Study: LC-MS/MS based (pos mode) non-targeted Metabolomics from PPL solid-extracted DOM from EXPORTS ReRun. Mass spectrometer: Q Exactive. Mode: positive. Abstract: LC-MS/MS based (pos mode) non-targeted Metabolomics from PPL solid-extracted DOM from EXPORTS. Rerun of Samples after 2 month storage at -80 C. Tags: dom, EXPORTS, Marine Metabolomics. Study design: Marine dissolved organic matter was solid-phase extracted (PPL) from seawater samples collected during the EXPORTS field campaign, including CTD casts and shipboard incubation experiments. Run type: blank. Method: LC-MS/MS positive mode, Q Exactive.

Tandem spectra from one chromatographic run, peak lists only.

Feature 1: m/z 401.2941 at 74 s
Ion m/z	74.097	147.185	154.076	183.162	217.875	217.901	303.328
INTENSITY	100	5	2	15	5	11	3

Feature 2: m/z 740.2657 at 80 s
Ion m/z	57.071	74.097	111.964	224.147
INTENSITY	12	100	4	10

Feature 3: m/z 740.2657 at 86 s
Ion m/z	57.071	74.097	103.122	220.979	424.154	445.338	626.158	680.110	716.933
INTENSITY	13	100	5	14	5	5	6	5	5

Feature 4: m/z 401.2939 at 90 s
Ion m/z	57.071	74.097	147.185	183.162	233.784	303.316
INTENSITY	2	100	3	13	2	2

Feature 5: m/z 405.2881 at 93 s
Ion m/z	65.073	74.097	98.996	185.002	185.159	212.834	218.843	218.870
INTENSITY	7	100	7	5	8	6	17	19

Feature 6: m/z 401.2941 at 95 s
Ion m/z	57.071	74.097	147.185	183.162
INTENSITY	2	100	5	13

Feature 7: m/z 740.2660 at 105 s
Ion m/z	57.071	58.930	74.097	137.032	166.202	218.848	476.974	534.552
INTENSITY	17	5	100	6	5	30	5	5

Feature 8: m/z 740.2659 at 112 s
Ion m/z	53.065	57.071	61.055	74.097	165.904	224.148
INTENSITY	4	11	4	100	4	10

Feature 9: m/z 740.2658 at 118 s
Ion m/z	55.029	57.005	57.071	74.097	221.110
INTENSITY	5	5	12	100	16

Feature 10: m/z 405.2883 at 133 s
Ion m/z	74.097	77.909	96.995	185.159	217.273	303.335
INTENSITY	100	5	5	8	47	12

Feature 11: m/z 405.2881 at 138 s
Ion m/z	62.195	65.633	69.172	74.097	90.430	110.638	112.683	199.408	199.721	220.488	220.512
INTENSITY	5	5	4	100	5	5	6	5	6	12	12

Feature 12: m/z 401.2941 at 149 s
Ion m/z	74.097	147.185	183.163	303.339
INTENSITY	100	5	12	2

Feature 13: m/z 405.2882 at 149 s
Ion m/z	74.097	114.976	128.098	164.082	185.160
INTENSITY	100	5	6	6	11

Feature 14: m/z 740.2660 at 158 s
Ion m/z	57.071	74.097	131.931	224.152	652.134
INTENSITY	14	100	6	13	7

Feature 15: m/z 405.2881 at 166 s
Ion m/z	74.097	74.563	162.435	185.159	223.323	357.513
INTENSITY	100	5	7	13	14	7

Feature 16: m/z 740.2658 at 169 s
Ion m/z	57.071	74.097	76.992	98.886	211.062	220.787	220.810	272.813
INTENSITY	12	100	6	5	5	16	7	5

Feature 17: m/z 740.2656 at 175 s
Ion m/z	57.071	67.896	74.097	189.976	220.796	328.140	429.812	630.725
INTENSITY	13	5	100	6	14	7	6	6

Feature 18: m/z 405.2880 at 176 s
Ion m/z	74.097	183.164	185.159	218.245	218.270	303.341
INTENSITY	100	6	7	30	13	8

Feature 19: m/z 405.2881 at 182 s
Ion m/z	52.988	74.097	168.983	218.848	218.873	303.341
INTENSITY	5	100	5	12	19	7

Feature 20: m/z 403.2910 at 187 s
Ion m/z	74.097	147.185	183.162	185.158	218.863	303.336
INTENSITY	100	3	10	4	11	3

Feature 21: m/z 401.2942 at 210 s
Ion m/z	74.097	147.185	183.162
INTENSITY	100	5	11

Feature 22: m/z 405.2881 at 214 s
Ion m/z	50.047	74.097	183.163	263.088	294.717
INTENSITY	5	100	9	5	6

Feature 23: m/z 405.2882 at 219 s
Ion m/z	74.097	113.022	185.160	218.248	218.274	303.332
INTENSITY	100	5	9	15	14	8

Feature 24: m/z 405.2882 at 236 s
Ion m/z	74.097	185.160	218.251	218.278	303.345
INTENSITY	100	10	21	17	5

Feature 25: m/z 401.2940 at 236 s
Ion m/z	74.097	147.186	183.162
INTENSITY	100	5	13

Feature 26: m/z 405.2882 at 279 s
Ion m/z	58.926	67.915	74.097	83.949	91.915	116.122	117.075	185.160	218.247	218.274
INTENSITY	4	5	100	5	4	5	5	10	17	16

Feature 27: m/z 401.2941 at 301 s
Ion m/z	74.097	147.186	183.162	217.803	218.270	303.321
INTENSITY	100	4	10	2	13	3

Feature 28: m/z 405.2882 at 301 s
Ion m/z	54.055	74.097	216.990	217.015	303.335
INTENSITY	6	100	10	50	13

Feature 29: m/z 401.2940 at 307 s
Ion m/z	74.097	147.185	183.162	193.988	280.707	303.326
INTENSITY	100	5	12	2	2	4

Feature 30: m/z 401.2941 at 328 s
Ion m/z	57.071	74.097	147.186	183.162	265.815	275.157	303.330	357.804
INTENSITY	3	100	3	13	2	2	2	2

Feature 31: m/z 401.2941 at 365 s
Ion m/z	74.097	147.185	183.163	219.760
INTENSITY	100	5	13	12

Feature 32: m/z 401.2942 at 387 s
Ion m/z	74.097	147.186	183.163	199.870	291.183	303.333
INTENSITY	100	4	10	2	2	4

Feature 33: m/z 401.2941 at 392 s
Ion m/z	74.097	80.081	102.894	119.855	183.162	216.924	216.952	303.314	303.346
INTENSITY	100	2	2	2	11	12	13	3	3

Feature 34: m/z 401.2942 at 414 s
Ion m/z	74.097	97.103	147.186	183.161	303.317	303.350
INTENSITY	100	2	5	14	3	3

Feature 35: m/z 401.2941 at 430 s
Ion m/z	74.097	84.890	183.162	197.860	303.325	331.076
INTENSITY	100	3	12	3	4	3

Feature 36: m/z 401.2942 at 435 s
Ion m/z	74.097	89.091	147.186	183.162	303.342	373.397	378.870
INTENSITY	100	2	5	11	3	2	3

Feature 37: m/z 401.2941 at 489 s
Ion m/z	74.097	147.186	183.162	190.918	303.329	306.316
INTENSITY	100	4	14	3	4	3

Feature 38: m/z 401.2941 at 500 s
Ion m/z	74.097	121.056	147.185	162.813	183.162	303.331
INTENSITY	100	3	4	4	14	7

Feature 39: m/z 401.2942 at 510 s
Ion m/z	74.097	103.126	147.186	183.161	303.326
INTENSITY	100	4	5	11	6

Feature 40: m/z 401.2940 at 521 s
Ion m/z	74.097	92.107	147.185	183.162	303.330
INTENSITY	100	3	3	13	5

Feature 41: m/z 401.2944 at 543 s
Ion m/z	52.916	74.097	151.824	183.162	184.004	303.330
INTENSITY	5	100	4	11	4	7

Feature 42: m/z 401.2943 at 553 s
Ion m/z	63.896	66.044	74.097	80.948	183.162	275.143	303.341	376.661
INTENSITY	4	5	100	6	11	5	7	6

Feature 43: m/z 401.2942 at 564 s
Ion m/z	74.097	109.039	134.828	183.162	194.765	285.963	303.341
INTENSITY	100	6	5	11	5	5	7

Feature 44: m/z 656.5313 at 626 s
Ion m/z	57.071	67.985	74.097	536.481
INTENSITY	12	4	100	4

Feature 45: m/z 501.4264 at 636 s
Ion m/z	74.097	168.981	259.066	261.130	303.320	319.136	337.930	443.333
INTENSITY	100	11	10	15	15	56	10	28

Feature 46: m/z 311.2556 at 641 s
Ion m/z	66.965	71.036	134.844	156.012	184.888	224.217	311.256
INTENSITY	4	5	5	6	13	10	100

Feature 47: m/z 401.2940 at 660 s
Ion m/z	74.097	117.904	147.186	158.928	183.162	187.017	303.316	303.350
INTENSITY	100	2	4	2	13	2	3	3

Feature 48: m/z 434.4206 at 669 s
Ion m/z	57.071	74.097	125.830	218.010	242.805	303.320	379.338
INTENSITY	11	100	4	33	4	5	4

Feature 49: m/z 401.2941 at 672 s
Ion m/z	74.097	129.172	183.162	186.865	217.271	303.327	360.847
INTENSITY	100	6	11	7	22	12	5

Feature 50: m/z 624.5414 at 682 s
Ion m/z	57.071	74.097	121.151	184.227	277.002	303.343
INTENSITY	10	100	4	4	4	5

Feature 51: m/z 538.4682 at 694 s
Ion m/z	57.071	74.097	76.920	121.002	224.236	240.855	250.766	482.726
INTENSITY	15	100	5	6	14	7	6	6

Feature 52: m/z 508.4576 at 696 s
Ion m/z	74.097	105.868	117.057	303.343
INTENSITY	100	6	6	13

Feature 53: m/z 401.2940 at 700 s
Ion m/z	74.097	147.185	183.162	217.864	217.890	220.227	303.325	349.693
INTENSITY	100	6	6	25	10	4	10	4

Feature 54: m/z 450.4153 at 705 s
Ion m/z	57.071	74.097	164.120	218.002	303.313	379.129
INTENSITY	10	100	4	30	5	5

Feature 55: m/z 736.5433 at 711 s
Ion m/z	57.071	74.097	217.992	383.140	439.204	495.266	551.328	607.391
INTENSITY	14	100	3	4	5	10	5	4

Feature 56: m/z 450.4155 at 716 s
Ion m/z	57.071	74.097	112.868	129.988	196.191	199.199	217.860	303.329	313.065	314.931
INTENSITY	10	100	4	6	4	4	34	7	5	5

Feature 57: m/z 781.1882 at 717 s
Ion m/z	74.097	129.988	163.930	217.196	232.272	283.871	303.342	781.189
INTENSITY	14	10	5	48	6	7	6	100

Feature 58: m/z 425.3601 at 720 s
Ion m/z	197.988	303.313	303.345	425.360
INTENSITY	5	7	6	100

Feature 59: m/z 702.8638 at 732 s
Ion m/z	90.977	129.988	158.964	224.221	224.244	226.951	332.706
INTENSITY	61	7	60	10	9	100	7

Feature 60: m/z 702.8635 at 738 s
Ion m/z	74.097	90.977	138.077	158.964	226.951	303.325	362.926
INTENSITY	10	71	4	49	100	12	7

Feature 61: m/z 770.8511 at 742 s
Ion m/z	68.098	74.097	90.977	129.987	158.964	226.951	303.336	362.927	403.255	599.552
INTENSITY	5	10	64	5	58	100	15	11	6	6

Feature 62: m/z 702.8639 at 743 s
Ion m/z	83.957	90.977	158.964	226.951	303.319	362.922	395.240	412.451
INTENSITY	3	62	61	100	9	6	3	3

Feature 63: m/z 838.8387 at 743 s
Ion m/z	74.097	90.977	158.964	224.223	224.246	226.952	237.255	362.928	364.128	448.678	528.551	550.956	562.182	575.320
INTENSITY	19	51	45	8	6	100	7	19	6	6	6	7	6	6

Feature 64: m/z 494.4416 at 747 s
Ion m/z	57.071	74.097	219.776	332.081
INTENSITY	13	100	28	7

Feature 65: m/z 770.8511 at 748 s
Ion m/z	74.097	90.977	123.091	158.964	224.239	226.951	362.925
INTENSITY	10	67	5	54	8	100	12

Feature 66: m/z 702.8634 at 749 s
Ion m/z	74.097	90.977	99.083	158.964	226.951	294.938	303.317	362.924	608.041	698.484
INTENSITY	3	71	3	55	100	3	6	7	3	3

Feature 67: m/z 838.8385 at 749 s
Ion m/z	74.097	90.977	120.097	132.847	158.964	224.236	226.952	330.144	343.316	362.925	430.912
INTENSITY	16	45	4	5	53	8	100	5	5	19	8

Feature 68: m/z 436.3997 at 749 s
Ion m/z	57.071	62.910	74.097	217.976	218.002	303.325	326.992
INTENSITY	8	6	100	31	13	14	6

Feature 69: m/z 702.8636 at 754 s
Ion m/z	55.895	74.097	90.977	120.894	133.086	158.964	226.951	261.025	303.325	362.925
INTENSITY	2	3	73	2	2	68	100	2	7	6

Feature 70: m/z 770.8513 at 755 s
Ion m/z	74.097	90.977	94.925	124.163	158.964	224.239	226.951	294.937	362.925	443.162	677.998	682.129	749.827
INTENSITY	5	58	3	3	60	7	100	4	12	3	3	3	3

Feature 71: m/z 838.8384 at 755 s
Ion m/z	74.063	74.097	88.117	90.977	158.964	226.951	294.939	303.338	362.924	459.964	572.233	616.209
INTENSITY	4	17	4	43	53	100	7	10	15	4	4	4

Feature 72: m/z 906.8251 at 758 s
Ion m/z	71.072	74.097	90.977	139.832	158.964	189.232	224.241	226.951	362.924	372.152	430.911
INTENSITY	6	54	48	5	45	5	9	100	16	6	13

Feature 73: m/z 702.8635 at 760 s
Ion m/z	89.060	90.977	158.964	220.220	226.951	226.977	294.939	362.926	389.278
INTENSITY	2	74	64	7	100	3	3	7	2

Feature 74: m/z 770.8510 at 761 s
Ion m/z	74.097	90.977	133.949	158.964	226.952	294.942	303.328	342.319	362.925	380.946	489.204
INTENSITY	4	65	3	62	100	4	10	2	11	3	3

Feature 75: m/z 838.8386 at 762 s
Ion m/z	74.097	90.977	158.964	224.242	226.951	296.750	336.652	362.925	430.909	622.824	648.739
INTENSITY	26	45	56	5	100	4	3	19	6	4	4

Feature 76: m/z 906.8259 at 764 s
Ion m/z	74.097	90.977	158.964	180.927	224.233	226.952	294.939	340.694	362.926	430.912	443.266
INTENSITY	35	36	45	4	12	100	9	4	29	10	4

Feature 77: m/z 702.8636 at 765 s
Ion m/z	89.060	90.977	158.964	218.000	226.951	362.925
INTENSITY	3	66	54	11	100	6

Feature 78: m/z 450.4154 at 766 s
Ion m/z	57.071	74.097	169.110	258.043	303.330
INTENSITY	11	100	5	5	16

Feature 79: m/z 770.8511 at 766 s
Ion m/z	90.977	158.964	199.787	224.217	224.238	226.952	226.977	294.938	298.781	362.926
INTENSITY	61	50	3	2	3	100	5	3	2	9

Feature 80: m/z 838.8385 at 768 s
Ion m/z	74.097	90.977	108.928	158.964	224.224	226.951	294.939	362.926	430.913	441.267	615.016	658.594	697.341
INTENSITY	28	41	4	48	6	100	4	24	6	4	3	4	4

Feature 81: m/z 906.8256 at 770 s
Ion m/z	74.097	90.977	138.940	141.821	158.964	226.952	294.938	303.310	303.345	306.686	356.059	362.925	430.915	793.072
INTENSITY	32	39	4	4	42	100	5	7	7	4	4	20	6	4

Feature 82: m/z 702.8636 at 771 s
Ion m/z	90.977	158.964	216.962	216.988	226.951	226.977	303.316	362.925
INTENSITY	70	56	12	5	100	3	3	5

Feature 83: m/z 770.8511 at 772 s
Ion m/z	74.097	90.977	158.964	175.163	224.230	226.952	226.975	279.031	294.939	362.925	461.836
INTENSITY	4	54	50	2	5	100	2	2	6	10	2

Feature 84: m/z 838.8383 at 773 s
Ion m/z	74.097	90.977	117.964	158.964	226.951	226.977	294.939	362.927	430.912	562.724	601.698	620.295	662.662	816.730
INTENSITY	22	48	3	52	100	4	6	19	7	3	3	3	3	3

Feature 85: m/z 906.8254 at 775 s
Ion m/z	74.097	90.977	140.975	158.964	158.978	226.952	294.937	303.329	362.925	430.912	504.087	883.934
INTENSITY	35	53	4	57	7	100	6	11	23	6	4	4

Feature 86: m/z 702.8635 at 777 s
Ion m/z	90.977	158.964	226.951	259.898	303.333	362.925
INTENSITY	63	55	100	2	2	5

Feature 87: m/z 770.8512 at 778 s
Ion m/z	74.097	90.977	158.964	217.769	226.952	226.977	293.067	294.940	303.305	303.343	362.926
INTENSITY	4	57	53	11	100	4	3	3	2	3	8

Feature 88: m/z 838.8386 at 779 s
Ion m/z	74.097	90.977	158.964	212.021	224.242	226.952	276.338	294.939	336.084	362.927	430.914	595.176	615.541	788.365
INTENSITY	13	44	50	2	5	100	2	8	2	17	6	2	3	3

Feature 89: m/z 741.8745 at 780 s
Ion m/z	62.982	74.097	90.977	129.988	158.964	197.975	220.128	220.153	226.952	265.962	297.734	303.336	356.307	717.784
INTENSITY	12	22	56	100	51	22	10	14	69	100	6	7	7	6

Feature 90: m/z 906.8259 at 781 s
Ion m/z	74.097	90.977	158.964	216.052	219.182	226.951	294.937	357.717	362.926	430.912
INTENSITY	27	42	46	3	16	100	5	2	22	9

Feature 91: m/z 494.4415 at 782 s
Ion m/z	57.071	74.097	141.971	144.065	293.287
INTENSITY	12	100	5	6	5
